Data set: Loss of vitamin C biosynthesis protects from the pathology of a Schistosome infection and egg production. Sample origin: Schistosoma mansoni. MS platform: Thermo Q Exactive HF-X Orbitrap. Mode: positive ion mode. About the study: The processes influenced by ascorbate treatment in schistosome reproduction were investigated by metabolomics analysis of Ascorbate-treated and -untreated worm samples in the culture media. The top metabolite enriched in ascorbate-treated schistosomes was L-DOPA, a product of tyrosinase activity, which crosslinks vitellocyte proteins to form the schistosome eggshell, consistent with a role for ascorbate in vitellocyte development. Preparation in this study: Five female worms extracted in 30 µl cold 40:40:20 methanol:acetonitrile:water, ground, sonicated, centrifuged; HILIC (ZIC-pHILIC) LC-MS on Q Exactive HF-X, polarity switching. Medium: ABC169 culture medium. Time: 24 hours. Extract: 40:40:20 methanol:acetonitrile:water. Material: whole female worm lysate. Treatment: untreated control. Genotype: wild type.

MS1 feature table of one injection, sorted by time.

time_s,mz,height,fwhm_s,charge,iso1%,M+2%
114,78.955,2.4e5,14,-,-,-
114,213.094,2.0e5,10,-,-,-
114,170.154,1.4e5,12,-,-,-
115,525.373,7.4e5,24,-,-,-
115,254.174,6.9e5,8,-,-,-
115,189.123,6.1e5,12,-,-,-
115,239.105,5.8e5,23,-,-,-
115,120.092,3.3e5,18,-,-,-
115,104.992,3.2e5,8,-,-,-
115,523.357,2.4e5,17,-,-,-
115,100.112,1.8e5,12,-,-,-
115,403.174,1.7e5,17,-,-,-
115,77.865,1.7e5,18,-,-,-
116,90.091,7.3e5,50,-,-,-
116,128.110,5.4e5,11,-,-,-
116,128.080,4.9e5,16,-,-,-
116,805.553,4.0e5,22,-,-,-
116,856.581,3.8e5,18,-,-,-
116,212.200,2.8e5,18,-,-,-
116,236.122,2.5e5,23,-,-,-
116,81.045,2.4e5,18,-,-,-
116,124.039,2.0e5,10,-,-,-
117,213.098,1.3e6,28,-,-,-
117,256.175,5.7e5,26,-,-,-
117,260.160,2.0e5,12,-,-,-
118,815.632,2.8e5,43,-,-,-
119,720.552,3.6e5,25,-,-,-
119,848.553,3.5e5,18,-,-,-
119,300.472,2.2e5,10,-,-,-
119,77.877,2.0e5,25,-,-,-
119,822.598,1.6e5,32,-,-,-
120,166.082,5.0e5,7,-,-,-
120,329.173,3.9e5,14,-,-,-
120,160.042,3.2e5,16,-,-,-
120,117.749,2.6e5,10,-,-,-
120,86.950,2.1e5,40,-,-,-
121,128.134,3.6e5,7,-,-,-
121,167.083,2.4e5,27,-,-,-
123,119.083,1.1e6,9,-,-,-
123,214.090,9.0e5,16,-,-,-
123,112.087,7.4e5,20,-,-,-
123,768.551,6.9e5,51,-,-,-
123,184.073,6.2e5,16,-,-,-
123,166.082,4.9e5,3,-,-,-
123,128.110,4.8e5,9,-,-,-
123,261.130,4.1e5,16,-,-,-
123,118.425,2.8e5,12,-,-,-
123,84.064,2.4e5,23,-,-,-
123,186.148,2.4e5,39,-,-,-
123,165.113,1.8e5,10,-,-,-
124,780.551,1.1e6,29,-,-,-
124,122.081,9.1e5,27,-,-,-
124,219.133,5.7e5,23,-,-,-
124,813.616,5.7e5,32,-,-,-
124,217.199,5.5e5,19,-,-,-
124,770.603,5.1e5,31,-,-,-
124,156.138,3.7e5,27,-,-,-
124,146.117,3.5e5,6,-,-,-
124,72.081,3.4e5,25,-,-,-
124,899.646,2.9e5,20,-,-,-
124,137.096,2.3e5,7,-,-,-
124,115.075,2.3e5,7,-,-,-
124,773.588,1.7e5,9,-,-,-
125,102.091,1.5e6,23,-,-,-
125,762.589,1.2e6,56,-,-,-
125,225.376,5.7e5,19,-,-,-
125,756.551,2.7e5,19,-,-,-
125,100.112,2.5e5,23,-,-,-
125,857.585,2.3e5,10,-,-,-
126,118.110,2.2e6,14,-,-,-
126,184.169,1.2e6,29,-,-,-
126,118.093,7.6e5,20,-,-,-
127,118.079,7.8e5,10,-,-,-
127,416.226,5.2e5,7,-,-,-
127,814.630,5.1e5,14,-,-,-
127,341.148,3.3e5,23,-,-,-
127,502.372,2.7e5,12,-,-,-
127,188.070,2.1e5,5,-,-,-
127,146.081,1.8e5,27,-,-,-
127,736.573,1.7e5,12,-,-,-
127,355.069,1.5e5,9,-,-,-
128,104.107,2.2e6,10,-,-,-
128,732.551,2.1e6,56,1,49,-
128,257.146,8.1e5,11,-,-,-
128,243.182,4.9e5,27,-,-,-
128,128.080,3.6e5,9,-,-,-
128,274.273,3.2e5,32,-,-,-
128,173.078,2.9e5,25,-,-,-
128,98.060,2.0e5,33,-,-,-
128,170.117,1.9e5,14,-,-,-
128,108.057,1.9e5,23,-,-,-
128,77.866,1.7e5,26,-,-,-
129,746.567,5.5e5,51,-,-,-
129,133.105,3.5e5,18,-,-,-
129,160.133,3.2e5,25,-,-,-
129,772.584,2.6e5,23,-,-,-
129,98.984,2.1e5,10,-,-,-
129,223.107,1.7e5,11,-,-,-
131,706.536,8.0e5,23,-,-,-
131,77.879,1.6e5,26,-,-,-
